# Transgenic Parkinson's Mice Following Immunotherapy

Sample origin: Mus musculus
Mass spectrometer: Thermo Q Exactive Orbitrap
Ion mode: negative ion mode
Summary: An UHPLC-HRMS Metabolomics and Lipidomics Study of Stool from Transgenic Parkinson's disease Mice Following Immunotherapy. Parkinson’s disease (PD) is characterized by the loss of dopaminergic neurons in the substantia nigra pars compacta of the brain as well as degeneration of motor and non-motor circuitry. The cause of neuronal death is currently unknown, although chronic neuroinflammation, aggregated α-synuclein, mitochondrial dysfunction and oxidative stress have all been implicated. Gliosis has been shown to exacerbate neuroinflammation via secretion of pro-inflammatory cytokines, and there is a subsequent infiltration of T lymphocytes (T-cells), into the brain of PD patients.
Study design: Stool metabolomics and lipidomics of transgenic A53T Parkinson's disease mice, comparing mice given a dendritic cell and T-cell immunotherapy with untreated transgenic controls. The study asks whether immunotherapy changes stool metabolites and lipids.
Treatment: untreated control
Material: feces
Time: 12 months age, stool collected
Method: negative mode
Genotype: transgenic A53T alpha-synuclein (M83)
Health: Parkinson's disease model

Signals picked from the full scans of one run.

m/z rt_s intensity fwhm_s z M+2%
290.949 17 4.0e5 2 - -
236.863 17 3.8e5 2 - -
267.875 17 2.5e5 2 - -
366.931 17 2.3e5 2 - -
283.856 17 1.9e5 2 - -
374.833 17 1.6e5 2 - -
285.853 17 1.2e5 2 - -
355.838 17 1.2e5 2 - -
376.830 17 9.2e4 2 - -
273.828 18 5.3e6 2 1 95
277.821 18 1.6e6 2 - -
257.820 18 5.2e5 2 - -
333.839 18 4.2e5 2 - -
271.832 18 3.3e5 2 - -
335.836 18 3.2e5 2 - -
279.818 18 1.7e5 2 - -
257.857 18 1.3e5 2 - -
259.854 18 7.9e4 2 - -
201.803 18 5.3e5 1 - -
255.823 18 4.8e5 2 - -
275.907 18 1.1e5 1 - -
219.846 18 8.1e4 2 - -
341.896 18 7.0e4 2 - -
320.039 18 1.3e5 2 - -
248.041 19 1.9e6 3 1 -
557.213 19 6.9e5 3 1 -
604.174 19 6.2e5 3 1 -
357.056 19 5.7e5 2 1 -
334.076 19 4.3e5 3 1 -
514.285 19 3.4e5 4 1 -
355.076 19 2.8e5 3 - -
588.309 19 2.6e5 3 - -
574.164 19 2.5e5 3 - -
667.232 19 2.5e5 3 1 -
525.155 19 2.3e5 3 1 -
267.074 19 2.3e5 3 - -
243.063 19 2.2e5 3 - -
419.175 19 2.1e5 2 1 -
508.142 19 1.6e5 3 - -
567.301 19 1.4e5 4 - -
553.238 19 9.5e4 3 - -
512.270 19 8.9e4 3 1 -
375.110 19 8.6e4 3 - -
287.089 19 8.0e4 3 - -
282.085 19 7.7e4 3 - -
618.319 19 7.4e4 3 - -
497.192 19 1.0e7 3 1 5
383.199 19 5.5e6 3 1 3
443.220 19 1.0e6 3 1 -
527.202 19 9.8e5 3 1 6
608.125 19 9.3e5 3 1 43
391.116 19 7.9e5 2 1 -
413.209 19 7.5e5 3 1 -
427.102 19 4.9e5 4 1 -
477.153 19 4.5e5 3 1 -
433.127 19 4.2e5 3 1 -
206.046 19 4.1e5 3 - -
285.171 19 4.1e5 3 1 -
567.283 19 3.1e5 3 1 -
539.288 19 3.0e5 3 1 -
319.131 19 2.5e5 3 - -
243.172 19 2.1e5 3 - -
537.290 19 1.8e5 3 1 -
555.197 19 1.7e5 4 1 -
499.217 19 1.7e5 4 - -
229.156 19 1.7e5 3 - -
329.104 19 1.6e5 3 - -
227.141 19 1.5e5 3 - -
312.125 19 1.5e5 3 - -
241.084 19 1.5e5 3 - -
293.050 19 1.5e5 3 - -
312.096 19 1.4e5 3 - -
346.055 19 1.3e5 2 - -
391.150 19 1.3e5 3 - -
501.189 19 1.2e5 3 - -
551.270 19 1.1e5 3 1 -
536.187 19 1.1e5 3 - -
345.099 19 1.1e5 3 - -
647.308 19 1.1e5 4 - -
524.137 19 1.0e5 3 - -
353.115 19 9.2e4 4 - -
493.282 19 9.0e4 4 - -
496.275 19 9.0e4 4 - -
376.066 19 8.7e4 4 - -
649.290 19 8.4e4 3 - -
633.293 19 8.1e4 4 - -
393.194 19 7.8e4 4 - -
263.141 19 7.8e4 4 - -
635.273 19 7.7e4 3 - -
547.238 19 7.6e4 4 - -
549.254 19 7.4e4 2 - -
554.318 19 7.0e4 3 - -
509.001 19 6.9e4 4 - -
469.913 19 6.9e4 14 - -
389.219 19 6.8e4 4 - -
229.120 19 6.8e4 3 - -
591.320 20 8.8e5 4 1 -
589.304 20 8.0e5 4 1 -
255.067 20 8.0e5 4 1 -
501.233 20 4.7e5 4 1 -
441.122 20 4.0e5 3 1 -
277.123 20 3.4e5 4 1 -
220.062 20 2.4e5 3 - -
301.145 20 2.3e5 4 1 -
225.114 20 2.1e5 4 - -
441.204 20 2.1e5 3 1 -
517.228 20 2.0e5 4 - -
277.156 20 2.0e5 3 - -
313.109 20 2.0e5 3 - -
278.140 20 1.9e5 4 - -
447.143 20 1.9e5 4 - -
442.895 20 1.8e5 3 - -
347.244 20 1.5e5 4 - -
687.334 20 1.5e5 2 1 -
519.243 20 1.5e5 3 - -
367.213 20 1.4e5 4 - -
487.210 20 1.4e5 3 - -
515.212 20 1.3e5 4 - -
455.138 20 1.3e5 3 - -
483.222 20 1.2e5 5 - -
387.239 20 1.2e5 5 - -
301.072 20 1.2e5 4 - -
491.169 20 1.2e5 4 - -
305.151 20 1.2e5 4 - -
283.155 20 1.1e5 4 - -
337.120 20 1.1e5 3 - -
533.260 20 1.1e5 4 - -
415.138 20 1.1e5 4 - -
261.124 20 9.3e4 3 - -
555.320 20 9.0e4 3 - -
287.056 20 8.8e4 4 - -
421.137 20 8.5e4 2 - -
360.194 20 8.4e4 4 - -
431.230 20 8.4e4 4 - -
251.017 20 8.3e4 3 - -
359.208 20 8.3e4 3 - -
511.274 20 8.0e4 6 - -
237.114 20 7.8e4 4 - -
361.224 20 7.7e4 4 - -
289.120 20 7.7e4 4 - -
478.318 20 7.6e4 4 - -
261.113 20 7.6e4 3 - -
285.146 20 7.5e4 4 - -
507.279 20 7.5e4 4 - -
397.149 20 7.4e4 4 - -
578.870 20 7.3e4 2 - -
333.171 20 6.9e4 5 - -
248.961 20 3.9e7 7 1 1
411.107 20 2.6e6 4 1 4
253.051 20 1.5e6 4 1 -
271.062 20 1.3e6 4 1 -
269.046 20 8.8e5 4 1 -
273.077 20 6.4e5 4 1 -
487.253 20 5.9e5 5 1 -
345.229 20 5.7e5 4 1 -
503.249 20 5.7e5 4 1 -
297.113 20 5.5e5 4 1 -
343.213 20 4.9e5 4 1 -
489.269 20 3.9e5 5 1 -
419.266 20 3.0e5 4 1 41
505.265 20 2.8e5 5 1 -
227.129 20 2.7e5 4 - -
485.238 20 2.6e5 5 1 -
421.282 20 2.3e5 4 1 -
359.190 20 2.1e5 5 - -
303.135 20 2.0e5 4 - -
565.340 20 1.7e5 4 1 -
511.328 20 1.6e5 5 1 -
452.302 20 1.5e5 5 - -
389.255 20 1.5e5 4 - -
539.323 20 1.5e5 5 1 -
435.261 20 1.4e5 4 - -
371.245 20 1.4e5 6 - -
365.198 20 1.4e5 4 - -
525.308 20 1.4e5 5 1 -
417.250 20 1.3e5 4 - -
283.061 20 1.3e5 4 - -
456.197 20 1.2e5 5 - -
581.335 20 1.2e5 4 - -
347.187 20 1.1e5 5 - -
387.071 20 1.1e5 5 - -
263.129 20 1.1e5 4 - -
533.313 20 1.0e5 5 - -
579.319 20 9.9e4 4 - -
317.151 20 9.8e4 3 - -
437.277 20 9.6e4 4 - -
567.354 20 9.5e4 5 - -
603.320 20 9.4e4 4 - -
329.067 20 8.6e4 4 - -
498.290 20 8.2e4 5 - -
538.323 20 8.2e4 5 - -
368.219 20 8.1e4 4 - -
513.344 20 7.8e4 5 - -
507.297 20 7.7e4 4 - -
569.370 20 7.6e4 5 - -
607.314 20 7.4e4 5 - -
351.182 20 7.4e4 5 - -
415.234 20 7.2e4 4 - -
281.140 20 7.1e4 4 - -
287.187 20 6.9e4 4 - -
369.229 20 6.9e4 6 - -
257.082 20 7.3e5 5 1 -
452.923 20 5.7e5 2 - -
554.349 20 3.4e5 6 1 -
271.167 20 3.3e5 4 - -
405.286 20 2.4e5 4 1 -
588.898 20 2.2e5 2 - -
509.159 20 2.2e5 5 1 -
373.260 20 2.0e5 5 - -
506.349 20 1.5e5 5 - -
509.313 20 1.5e5 5 1 -
257.151 20 1.4e5 4 - -
537.308 20 1.4e5 4 - -
553.339 20 1.4e5 6 - -
467.265 20 1.4e5 5 - -
549.345 20 1.3e5 5 1 -
375.276 20 1.3e5 4 - -
605.335 20 1.2e5 4 - -
523.328 20 1.1e5 6 - -
563.324 20 1.0e5 3 - -
531.243 20 1.0e5 5 - -
325.202 20 1.0e5 7 - -
504.333 20 9.6e4 5 - -
341.198 20 9.4e4 5 - -
401.255 20 9.4e4 4 - -
423.297 20 9.4e4 4 - -
291.652 20 9.3e4 7 - -
385.223 20 8.6e4 5 - -
399.239 20 8.3e4 4 - -
395.209 20 7.1e4 5 - -
299.187 20 7.1e4 5 - -
243.125 20 7.0e4 3 - -
520.911 21 2.9e7 3 1 2
384.936 21 2.2e7 4 1 1
656.886 21 4.0e6 2 1 2
792.861 21 7.5e5 2 1 -
204.971 21 5.1e5 4 - -
403.271 21 3.2e5 5 1 -
255.135 21 1.7e5 4 - -
649.346 21 1.5e5 4 1 -
301.202 21 1.3e5 5 - -
242.177 21 1.3e5 4 - -
351.218 21 1.2e5 5 - -
535.273 21 1.2e5 5 - -
319.166 21 1.2e5 4 - -
521.312 21 1.2e5 6 - -
368.962 21 1.1e5 4 - -
535.329 21 1.1e5 5 - -
433.245 21 1.1e5 4 - -
551.324 21 1.1e5 5 - -
552.334 21 1.0e5 6 - -
463.307 21 8.7e4 7 - -
301.177 21 8.2e4 4 - -
928.836 21 7.5e4 2 - -
472.192 21 7.4e4 4 - -
265.145 21 2.5e5 5 - -
491.285 21 1.6e5 5 - -
551.360 21 1.3e5 5 1 -
211.098 21 1.2e5 4 - -
377.234 21 1.1e5 5 - -
248.130 21 8.7e4 4 - -
504.937 21 7.8e4 3 - -
484.929 21 7.7e4 5 - -
287.223 21 3.4e5 5 1 -
449.255 21 3.3e5 6 1 -
285.182 21 1.9e5 4 - -
349.202 21 1.8e5 6 1 -
269.151 21 1.6e5 4 - -
285.207 21 1.0e5 6 - -
488.277 21 1.0e5 5 - -
500.222 21 8.4e4 5 - -
475.268 22 4.7e5 5 1 -
327.218 22 3.5e5 6 - -
469.281 22 3.0e5 5 - -
403.249 22 2.1e5 6 1 -
423.276 22 1.8e5 6 1 -
296.129 22 1.7e5 5 - -
501.323 22 1.3e5 7 - -
465.322 22 1.3e5 7 - -
503.339 22 1.0e5 7 - -
493.318 22 9.5e4 9 - -
473.274 22 9.3e4 6 - -
453.385 22 7.8e4 4 - -
487.308 22 7.7e4 7 - -
353.234 22 7.6e4 6 - -
569.335 22 7.5e4 5 - -
453.179 22 7.4e4 2 - -
229.145 22 4.4e5 5 1 -
262.145 22 2.0e5 5 1 -
593.335 22 1.5e5 7 1 -
399.175 22 1.2e5 4 - -
385.159 22 1.2e5 4 - -
473.253 22 1.1e5 6 - -
471.258 22 1.1e5 6 - -
537.343 22 8.4e4 13 - -
359.281 22 8.2e4 5 - -
331.249 22 1.5e6 6 1 2
348.954 22 2.1e5 10 - -
330.237 22 2.0e5 6 - -
475.173 22 1.3e5 4 - -
587.288 22 7.5e4 8 - -
221.082 23 7.4e5 5 1 -
445.243 23 1.2e5 6 - -
565.275 23 8.3e4 5 - -
328.221 23 8.1e4 6 - -
470.285 23 7.8e4 5 - -
407.281 23 9.0e6 6 1 4
567.318 23 8.4e4 8 - -
355.249 23 8.0e4 6 - -
453.286 23 2.9e7 6 1 5
329.234 23 1.0e6 6 - -
815.569 23 5.9e5 5 1 16
814.557 23 1.4e5 5 - -
324.218 23 1.1e5 5 - -
547.264 23 1.1e5 5 - -
533.247 23 9.9e4 4 - -
357.265 23 8.6e4 7 - -
537.238 23 8.6e4 5 - -
253.145 24 8.8e4 8 - -
326.903 24 9.4e5 10 - -
553.211 24 4.5e5 2 1 -
488.238 24 3.2e5 5 1 -
519.258 24 2.4e5 5 1 -
258.916 24 1.8e5 3 - -
521.275 24 1.7e5 6 1 -
379.249 24 9.4e4 5 - -
551.196 24 9.1e4 4 - -
443.228 24 8.5e4 2 - -
689.186 24 8.0e4 3 - -
231.932 24 6.8e4 5 - -
288.900 24 8.6e5 11 - -
520.365 24 4.2e5 6 1 -
290.899 24 4.0e5 10 - -
813.553 24 2.6e5 5 - -
374.245 24 1.3e5 7 - -
264.935 24 1.3e5 10 - -
335.187 24 9.9e4 7 - -
491.339 24 8.7e4 9 1 -
307.192 24 8.2e4 7 - -
451.271 25 7.5e6 6 1 -
405.265 25 3.0e6 6 1 -
305.176 25 1.6e5 7 1 -
535.364 25 1.1e5 7 - -
518.350 25 1.1e5 6 - -
517.253 25 1.1e5 4 - -
499.307 25 8.9e4 7 - -
313.239 25 7.2e5 11 1 -
531.269 25 1.5e5 5 1 -
210.884 26 7.7e5 11 - -
212.882 26 6.0e5 10 - -
535.264 26 2.0e5 5 1 -
487.343 26 9.6e4 8 - -
447.312 26 9.6e4 10 - -
293.176 26 5.7e5 10 1 -
549.280 26 2.6e5 6 1 -
214.879 26 1.3e5 11 - -
407.169 26 1.1e5 6 1 -
536.884 26 2.3e5 10 - -
420.251 26 2.2e5 7 - -
315.254 27 2.4e5 8 - -
433.260 27 1.1e5 7 - -
388.258 27 1.0e5 7 - -
322.211 27 8.8e4 7 - -
331.192 27 8.1e4 10 - -
437.291 28 8.3e5 7 1 4
519.270 28 4.7e5 6 1 -
596.324 28 9.3e4 12 - -
212.979 28 8.2e4 25 - -
391.286 28 1.2e6 7 1 4
533.284 28 6.9e5 6 1 -
435.275 28 4.6e5 8 1 -
387.254 29 3.7e5 7 - -
502.354 29 1.3e5 8 1 -
449.328 29 1.2e5 7 1 -
495.334 29 8.8e4 12 1 -
656.886 29 1.9e6 18 1 -
462.878 29 9.3e5 10 1 3
392.896 29 6.0e5 10 - -
343.894 29 1.5e5 11 - -
599.855 29 1.0e5 8 - -
520.837 29 9.0e4 9 - -
394.864 29 6.9e4 10 - -
311.223 30 2.9e5 10 - -
645.495 30 6.9e4 10 - -
316.874 30 3.4e6 10 1 31
588.825 30 1.1e6 8 1 31
454.846 30 6.1e5 9 - -
724.800 30 5.0e5 7 - -
238.858 30 4.3e5 10 - -
240.856 30 2.9e5 10 - -
314.879 30 2.0e5 10 - -
530.793 30 1.2e5 8 - -
510.808 30 8.1e4 7 - -
540.822 30 7.9e4 9 - -
586.829 30 6.9e4 8 - -
321.207 31 4.3e5 7 - -
608.809 31 1.9e5 8 1 -
598.853 31 8.8e5 8 - -
473.327 31 1.6e5 7 - -
300.903 31 1.5e5 9 - -
